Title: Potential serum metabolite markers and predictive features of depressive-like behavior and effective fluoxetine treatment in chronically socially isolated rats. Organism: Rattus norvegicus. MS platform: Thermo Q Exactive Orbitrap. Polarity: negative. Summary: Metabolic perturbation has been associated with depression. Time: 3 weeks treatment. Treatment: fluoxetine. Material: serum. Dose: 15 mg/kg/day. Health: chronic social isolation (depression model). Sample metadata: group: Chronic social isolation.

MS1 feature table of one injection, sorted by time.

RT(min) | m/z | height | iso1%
16.07 | 89.0474 | 8.3e4 | -
16.07 | 103.0047 | 9.6e3 | -
16.07 | 209.0558 | 9.5e3 | -
16.13 | 89.0279 | 3.0e5 | -
16.13 | 135.0311 | 2.0e5 | 5
16.13 | 154.0550 | 1.2e5 | -
16.13 | 71.0139 | 1.2e5 | -
16.13 | 147.0311 | 1.1e5 | -
16.13 | 133.0155 | 1.1e5 | -
16.13 | 154.1137 | 7.7e4 | -
16.13 | 108.0579 | 7.6e4 | -
16.13 | 154.0531 | 6.1e4 | -
16.13 | 274.0114 | 5.9e4 | -
16.13 | 73.0296 | 3.6e4 | -
16.13 | 109.0420 | 3.6e4 | -
16.13 | 284.0023 | 3.0e4 | -
16.13 | 222.0377 | 2.5e4 | -
16.13 | 154.0418 | 2.1e4 | -
16.13 | 290.0367 | 2.0e4 | -
16.13 | 352.8533 | 1.7e4 | -
16.13 | 176.0572 | 1.4e4 | -
16.13 | 215.0104 | 1.1e4 | -
16.13 | 127.9406 | 1.0e4 | -
16.13 | 127.0528 | 9.2e3 | -
16.18 | 331.1135 | 4.4e5 | 14
16.18 | 222.0500 | 3.6e5 | 7
16.18 | 318.1427 | 3.6e5 | -
16.18 | 162.0711 | 3.5e5 | -
16.18 | 217.0581 | 2.3e5 | -
16.18 | 162.0773 | 1.8e5 | -
16.18 | 118.0424 | 1.6e5 | -
16.18 | 253.9870 | 1.5e5 | -
16.18 | 118.0816 | 1.5e5 | -
16.18 | 340.1247 | 1.3e5 | -
16.18 | 136.0528 | 1.3e5 | -
16.18 | 93.0466 | 1.0e5 | -
16.18 | 231.0611 | 6.1e4 | -
16.18 | 282.0053 | 5.6e4 | -
16.18 | 190.0397 | 5.5e4 | -
16.18 | 212.0213 | 5.1e4 | -
16.18 | 294.9899 | 5.1e4 | -
16.18 | 363.0509 | 4.2e4 | -
16.18 | 226.0698 | 3.7e4 | -
16.18 | 244.0938 | 3.7e4 | -
16.18 | 518.1199 | 3.3e4 | -
16.18 | 209.9976 | 3.3e4 | -
16.18 | 262.9979 | 2.7e4 | -
16.18 | 81.0462 | 2.4e4 | -
16.18 | 176.0450 | 2.4e4 | -
16.18 | 252.0296 | 2.0e4 | -
16.18 | 192.0367 | 1.9e4 | -
16.18 | 216.1358 | 1.9e4 | -
16.18 | 116.0658 | 1.8e4 | -
16.18 | 408.1121 | 1.5e4 | -
16.18 | 190.0730 | 1.4e4 | -
16.18 | 132.0314 | 1.2e4 | -
16.23 | 399.1010 | 4.3e4 | -
16.23 | 155.0698 | 3.3e4 | -
16.23 | 154.0141 | 2.7e4 | -
16.23 | 248.0511 | 1.9e4 | -
16.23 | 243.9580 | 1.3e4 | -
16.23 | 122.8996 | 8.8e3 | -
16.23 | 166.0446 | 8.7e3 | -
16.29 | 239.0401 | 1.2e5 | -
16.29 | 266.0757 | 6.1e4 | -
16.34 | 146.9672 | 2.0e5 | -
16.34 | 132.8691 | 1.3e5 | -
16.34 | 134.8662 | 7.4e4 | -
16.34 | 155.8752 | 6.5e4 | -
16.34 | 580.2786 | 1.4e4 | -
16.40 | 149.0254 | 1.6e4 | -
16.45 | 201.0387 | 3.6e5 | 7
16.45 | 131.0726 | 1.6e5 | 11
16.45 | 89.0032 | 7.4e4 | -
16.45 | 285.1180 | 5.3e4 | -
16.45 | 89.0344 | 4.1e4 | -
16.45 | 141.0205 | 1.8e4 | -
16.45 | 319.2279 | 7.7e3 | -
16.51 | 567.3332 | 4.8e5 | -
16.51 | 263.1360 | 2.4e5 | 8
16.51 | 369.1978 | 1.4e5 | -
16.51 | 182.1100 | 1.2e5 | -
16.51 | 319.0344 | 1.0e5 | -
16.51 | 437.2475 | 9.1e4 | -
16.51 | 273.0291 | 8.5e4 | -
16.51 | 132.0808 | 8.4e4 | -
16.51 | 209.0815 | 6.6e4 | -
16.51 | 114.0573 | 6.1e4 | -
16.51 | 383.1928 | 4.0e4 | -
16.51 | 251.1002 | 3.6e4 | -
16.51 | 236.1002 | 3.6e4 | -
16.51 | 557.3042 | 3.2e4 | -
16.51 | 447.1412 | 2.6e4 | -
16.51 | 124.0416 | 2.1e4 | -
16.51 | 270.0910 | 1.4e4 | -
16.51 | 118.0061 | 1.3e4 | -
16.51 | 303.2329 | 1.2e4 | -
16.51 | 172.0626 | 1.1e4 | -
16.51 | 119.0264 | 1.1e4 | -
16.51 | 139.0162 | 1.0e4 | -
16.51 | 129.0400 | 7.8e3 | -
16.56 | 129.0570 | 4.3e5 | -
16.56 | 75.0089 | 4.0e5 | 4
16.56 | 96.9609 | 2.1e5 | -
16.56 | 118.0605 | 1.2e4 | -
16.56 | 153.0316 | 1.1e4 | -
16.56 | 122.0342 | 8.3e3 | -
16.62 | 202.1203 | 1.8e5 | -
16.62 | 71.0139 | 1.2e5 | -
16.62 | 187.0427 | 1.1e5 | -
16.62 | 280.0912 | 8.5e4 | -
16.62 | 89.0021 | 7.5e4 | -
16.62 | 169.0760 | 4.7e4 | -
16.62 | 214.0840 | 3.0e4 | -
16.62 | 139.0048 | 1.1e4 | -
16.62 | 140.0114 | 9.9e3 | -
16.62 | 115.9221 | 9.6e3 | -
16.67 | 189.1252 | 2.7e5 | -
16.67 | 236.0655 | 1.2e5 | -
16.67 | 253.0555 | 9.0e4 | -
16.67 | 89.0472 | 8.1e4 | -
16.67 | 151.0523 | 5.2e4 | -
16.67 | 314.0081 | 3.2e4 | -
16.67 | 226.0368 | 2.4e4 | -
16.67 | 165.0314 | 8.6e3 | -
16.73 | 174.0028 | 2.6e5 | -
16.73 | 146.9398 | 2.3e5 | -
16.73 | 335.1574 | 2.2e4 | -
16.73 | 162.8950 | 2.1e4 | -
16.73 | 171.9479 | 1.5e4 | -
16.78 | 219.1354 | 1.2e5 | -
16.78 | 155.8753 | 1.2e5 | -
16.78 | 157.8730 | 5.8e4 | -
16.78 | 146.9843 | 3.5e4 | -
16.78 | 220.0079 | 1.6e4 | -
16.78 | 187.0088 | 1.3e4 | -
16.78 | 169.0879 | 1.1e4 | -
16.84 | 89.0224 | 3.6e5 | -
16.84 | 96.9610 | 2.2e5 | -
16.84 | 71.0139 | 1.2e5 | -
16.84 | 89.0158 | 5.2e4 | -
16.84 | 129.0206 | 3.7e4 | -
16.84 | 257.1119 | 2.6e4 | -
16.84 | 232.9319 | 1.6e4 | -
16.84 | 112.0167 | 1.4e4 | -
16.84 | 115.0049 | 1.0e4 | -
16.84 | 197.0438 | 8.2e3 | -
16.89 | 291.0284 | 3.0e5 | 8
16.89 | 225.0998 | 2.5e5 | -
16.89 | 213.0863 | 2.5e5 | -
16.89 | 135.0311 | 2.1e5 | 5
16.89 | 153.1135 | 1.9e5 | -
16.89 | 391.1284 | 1.7e5 | 14
16.89 | 332.0317 | 1.2e5 | 13
16.89 | 293.1758 | 1.0e5 | 15
16.89 | 432.1318 | 7.0e4 | -
16.89 | 89.0347 | 5.7e4 | -
16.89 | 140.9873 | 4.9e4 | -
16.89 | 230.0760 | 4.7e4 | -
16.89 | 277.1402 | 4.5e4 | -
16.89 | 281.0731 | 3.6e4 | -
16.89 | 218.9637 | 3.1e4 | -
16.89 | 203.0575 | 2.5e4 | -
16.89 | 245.0229 | 2.4e4 | -
16.89 | 282.9968 | 2.3e4 | -
16.89 | 148.9922 | 2.1e4 | -
16.89 | 286.0261 | 2.1e4 | -
16.89 | 275.0561 | 2.1e4 | -
16.89 | 289.0330 | 1.9e4 | -
16.89 | 247.1300 | 1.9e4 | -
16.89 | 114.9912 | 1.8e4 | -
16.89 | 144.0313 | 1.6e4 | -
16.89 | 359.0161 | 1.6e4 | -
16.89 | 132.0314 | 1.3e4 | -
16.89 | 196.0549 | 1.2e4 | -
16.89 | 164.9483 | 1.1e4 | -
16.89 | 363.1771 | 1.1e4 | -
16.89 | 221.1550 | 1.1e4 | -
16.89 | 119.0555 | 1.0e4 | -
16.89 | 272.9679 | 9.6e3 | -
16.89 | 123.0628 | 8.1e3 | -
16.89 | 146.0371 | 7.3e3 | -
16.95 | 129.9770 | 1.7e5 | -
16.95 | 280.9995 | 7.3e4 | -
16.95 | 172.9587 | 6.9e4 | 9
16.95 | 102.9579 | 6.7e4 | -
16.95 | 154.9485 | 2.9e4 | -
16.95 | 259.0780 | 2.5e4 | -
16.95 | 226.0653 | 2.4e4 | -
16.95 | 381.0993 | 2.0e4 | -
16.95 | 270.9708 | 1.8e4 | -
16.95 | 217.1198 | 1.6e4 | -
16.95 | 190.0730 | 1.3e4 | -
16.95 | 165.0566 | 1.3e4 | -
16.95 | 196.9212 | 9.7e3 | -
16.95 | 375.1387 | 8.7e3 | -
16.95 | 265.1476 | 8.3e3 | -
16.95 | 191.0207 | 8.2e3 | -
16.95 | 306.9190 | 7.8e3 | -
16.95 | 186.9302 | 7.6e3 | -
16.95 | 101.9820 | 7.5e3 | -
16.95 | 209.0562 | 7.5e3 | -
17.00 | 126.9372 | 3.8e5 | -
17.00 | 115.0162 | 2.5e4 | -
17.00 | 104.9550 | 2.5e4 | -
17.00 | 172.0988 | 1.3e4 | -
17.00 | 154.9972 | 1.2e4 | -
17.00 | 176.0572 | 1.2e4 | -
17.00 | 335.0548 | 1.2e4 | -
17.00 | 166.0518 | 9.9e3 | -
17.00 | 236.1058 | 9.4e3 | -
17.00 | 188.0461 | 9.3e3 | -
17.00 | 235.9539 | 8.2e3 | -
17.00 | 110.0010 | 7.9e3 | -
17.06 | 229.9525 | 3.1e4 | -
17.06 | 213.9111 | 2.4e4 | -
17.06 | 208.9351 | 1.5e4 | -
17.06 | 117.9300 | 1.4e4 | -
17.06 | 306.9993 | 1.2e4 | -
17.06 | 378.2414 | 9.4e3 | -
17.06 | 289.0490 | 8.3e3 | -
17.06 | 122.8996 | 8.1e3 | -
17.06 | 147.9430 | 7.7e3 | -
17.11 | 201.0387 | 2.3e5 | -
17.11 | 269.0877 | 1.1e5 | -
17.11 | 262.9894 | 2.3e4 | -
17.11 | 228.1357 | 1.7e4 | -
17.11 | 238.9499 | 1.5e4 | -
17.11 | 127.0413 | 1.4e4 | -
17.11 | 158.0161 | 1.4e4 | -
17.11 | 230.1513 | 1.1e4 | -
17.11 | 123.0100 | 8.5e3 | -
17.11 | 210.0704 | 7.3e3 | -
17.17 | 239.1152 | 1.7e5 | -
17.17 | 185.0130 | 3.6e4 | -
17.17 | 224.9997 | 3.1e4 | -
17.17 | 221.0307 | 9.9e3 | -
17.17 | 240.9468 | 9.3e3 | -
17.17 | 95.0257 | 9.1e3 | -
17.17 | 215.0104 | 8.9e3 | -
17.17 | 118.0061 | 7.2e3 | -
17.22 | 101.0254 | 3.9e5 | -
17.22 | 202.1203 | 5.2e4 | -
17.22 | 94.9257 | 2.6e4 | -
17.22 | 166.0447 | 1.1e4 | -
17.22 | 154.0520 | 1.0e4 | -
17.28 | 157.0128 | 3.3e5 | -
17.28 | 233.1508 | 2.2e5 | 10
17.28 | 277.0126 | 1.4e5 | 4
17.28 | 221.0127 | 9.2e4 | 8
17.28 | 89.0477 | 7.8e4 | -
17.28 | 251.0773 | 5.3e4 | -
17.28 | 216.0605 | 3.1e4 | -
17.28 | 266.9840 | 2.9e4 | -
17.28 | 186.0463 | 2.3e4 | -
17.28 | 267.0721 | 1.5e4 | -
17.28 | 345.0000 | 1.4e4 | -
17.28 | 199.0231 | 1.2e4 | -
17.28 | 389.0266 | 9.2e3 | -
17.28 | 208.0830 | 8.1e3 | -
17.28 | 186.1143 | 8.0e3 | -
17.28 | 170.9451 | 7.3e3 | -
17.33 | 171.9873 | 1.8e4 | -
17.33 | 321.0385 | 1.4e4 | -
17.39 | 61.9884 | 3.6e5 | -
17.39 | 89.0022 | 7.3e4 | -
17.39 | 94.0055 | 1.1e4 | -
17.39 | 204.0485 | 9.7e3 | -
17.50 | 211.0842 | 2.0e4 | -
17.50 | 77.0154 | 7.5e3 | -
17.55 | 174.0028 | 3.2e5 | 4
17.55 | 146.9842 | 5.8e4 | -
17.55 | 215.0334 | 4.2e4 | -
17.55 | 337.0129 | 1.6e4 | -
17.55 | 181.0727 | 1.6e4 | -
17.55 | 141.8691 | 1.0e4 | -
17.55 | 240.9111 | 1.0e4 | -
17.55 | 360.9740 | 9.4e3 | -
17.55 | 127.0525 | 8.4e3 | -
17.61 | 101.0254 | 3.7e5 | -
17.61 | 86.0002 | 1.4e5 | -
17.61 | 96.9704 | 5.0e4 | -
17.61 | 148.9810 | 2.1e4 | -
17.61 | 129.9375 | 1.1e4 | -
17.61 | 352.8532 | 8.7e3 | -
17.61 | 203.0054 | 8.4e3 | -
17.61 | 114.0257 | 7.6e3 | -
17.61 | 129.0400 | 7.2e3 | -
17.66 | 129.0206 | 3.0e4 | -
17.66 | 166.8341 | 7.4e3 | -
17.71 | 161.0941 | 1.0e5 | -
17.71 | 207.9316 | 1.1e4 | -
17.71 | 88.9578 | 7.5e3 | -
17.77 | 89.0339 | 4.9e4 | -
17.77 | 121.9453 | 2.5e4 | -
17.77 | 185.0828 | 7.1e3 | -
17.83 | 89.0225 | 3.5e5 | -
17.83 | 77.0155 | 9.1e3 | -
17.88 | 169.0879 | 9.0e3 | -
17.88 | 136.0527 | 8.0e3 | -
17.94 | 242.0521 | 4.0e4 | -
17.94 | 293.1353 | 3.0e4 | -
17.94 | 224.0416 | 1.0e4 | -
17.94 | 148.9712 | 7.5e3 | -
17.99 | 89.0474 | 8.3e4 | -
17.99 | 89.0151 | 5.5e4 | -
17.99 | 217.0301 | 1.3e4 | -
17.99 | 98.9078 | 1.0e4 | -
17.99 | 75.9666 | 7.3e3 | -
18.05 | 137.0255 | 9.1e4 | -
18.10 | 146.9397 | 2.5e5 | -
18.10 | 116.9084 | 2.1e5 | -
18.10 | 89.0028 | 8.5e4 | -
18.10 | 187.1094 | 7.5e4 | -
18.10 | 375.1384 | 6.9e4 | -
18.10 | 211.9140 | 3.3e4 | -
18.10 | 135.0284 | 1.9e4 | -
18.10 | 121.0722 | 1.6e4 | -
18.10 | 145.0881 | 1.4e4 | -
18.10 | 112.0167 | 1.4e4 | -
18.10 | 487.1523 | 1.3e4 | -
18.10 | 77.0155 | 1.3e4 | -
18.10 | 103.9531 | 1.2e4 | -
18.10 | 340.9601 | 1.1e4 | -
18.10 | 365.1091 | 1.1e4 | -
18.10 | 171.0671 | 1.0e4 | -
18.10 | 121.0056 | 9.4e3 | -
18.16 | 71.0139 | 1.1e5 | -
18.16 | 315.1653 | 3.3e4 | -
18.16 | 230.1260 | 2.2e4 | -
18.16 | 164.9579 | 7.3e3 | -
18.16 | 127.0049 | 7.2e3 | -
18.21 | 126.9371 | 3.9e5 | -
18.21 | 118.9054 | 2.1e5 | -
18.21 | 115.0414 | 1.2e5 | 8
18.27 | 89.0020 | 7.3e4 | -
18.27 | 129.0206 | 3.6e4 | -
18.27 | 112.9911 | 1.5e4 | -
18.27 | 306.9190 | 1.1e4 | -
18.27 | 405.0002 | 9.6e3 | -
18.27 | 238.9320 | 9.5e3 | -
18.27 | 124.0164 | 7.6e3 | -
18.27 | 165.9068 | 7.2e3 | -
18.32 | 132.8691 | 3.9e5 | -
18.32 | 77.0156 | 1.5e4 | -
18.32 | 233.1549 | 1.1e4 | -
18.32 | 157.0879 | 1.0e4 | -
18.38 | 101.0254 | 3.2e5 | -
18.38 | 89.0434 | 1.7e4 | -
18.38 | 368.9502 | 1.1e4 | -
18.38 | 132.8716 | 7.4e3 | -
18.38 | 118.0061 | 7.2e3 | -
18.43 | 89.0025 | 8.3e4 | -
18.43 | 127.9406 | 1.2e4 | -
18.43 | 178.9498 | 7.4e3 | -
18.43 | 245.8746 | 7.2e3 | -
18.49 | 394.8906 | 7.4e3 | -
18.54 | 164.0363 | 8.0e3 | -
18.54 | 94.9816 | 7.4e3 | -
18.60 | 324.9239 | 1.8e4 | -
18.60 | 300.9626 | 1.3e4 | -
18.60 | 119.0264 | 9.1e3 | -
18.65 | 89.0152 | 4.8e4 | -
18.70 | 292.9866 | 2.0e4 | -
18.70 | 302.9419 | 1.3e4 | -
18.70 | 384.9353 | 1.2e4 | -
18.76 | 91.0293 | 2.7e5 | -
18.76 | 89.0475 | 8.1e4 | -
18.76 | 145.0518 | 4.7e4 | -
18.76 | 316.9475 | 2.2e4 | -
18.76 | 77.0156 | 1.1e4 | -
18.76 | 580.2783 | 1.1e4 | -
18.76 | 161.8437 | 7.9e3 | -
18.81 | 89.0037 | 6.4e4 | -
18.81 | 123.0100 | 8.2e3 | -
18.87 | 346.9681 | 1.1e4 | -
18.87 | 125.0368 | 9.0e3 | -
18.98 | 89.0025 | 8.0e4 | -
18.98 | 269.0253 | 1.3e4 | -
19.03 | 89.0153 | 5.8e4 | -
19.03 | 78.9594 | 9.3e3 | -
19.03 | 452.9222 | 7.7e3 | -
19.09 | 89.0032 | 7.8e4 | -
19.09 | 315.2038 | 1.5e4 | -
19.09 | 173.1191 | 8.8e3 | -
19.15 | 129.0570 | 4.9e5 | -
19.15 | 126.9372 | 4.5e5 | -
19.15 | 128.9343 | 2.8e5 | -
19.15 | 116.9084 | 2.5e5 | -
19.15 | 118.9054 | 2.4e5 | -
19.15 | 115.0221 | 2.4e4 | -
19.15 | 123.0294 | 9.7e3 | -
19.15 | 86.0253 | 8.6e3 | -
19.15 | 187.0087 | 8.3e3 | -
19.15 | 207.9318 | 8.2e3 | -
19.15 | 221.1551 | 8.1e3 | -
19.15 | 178.8161 | 8.0e3 | -
19.15 | 112.0054 | 7.5e3 | -
19.15 | 137.0925 | 7.3e3 | -
19.20 | 89.0481 | 4.8e4 | -
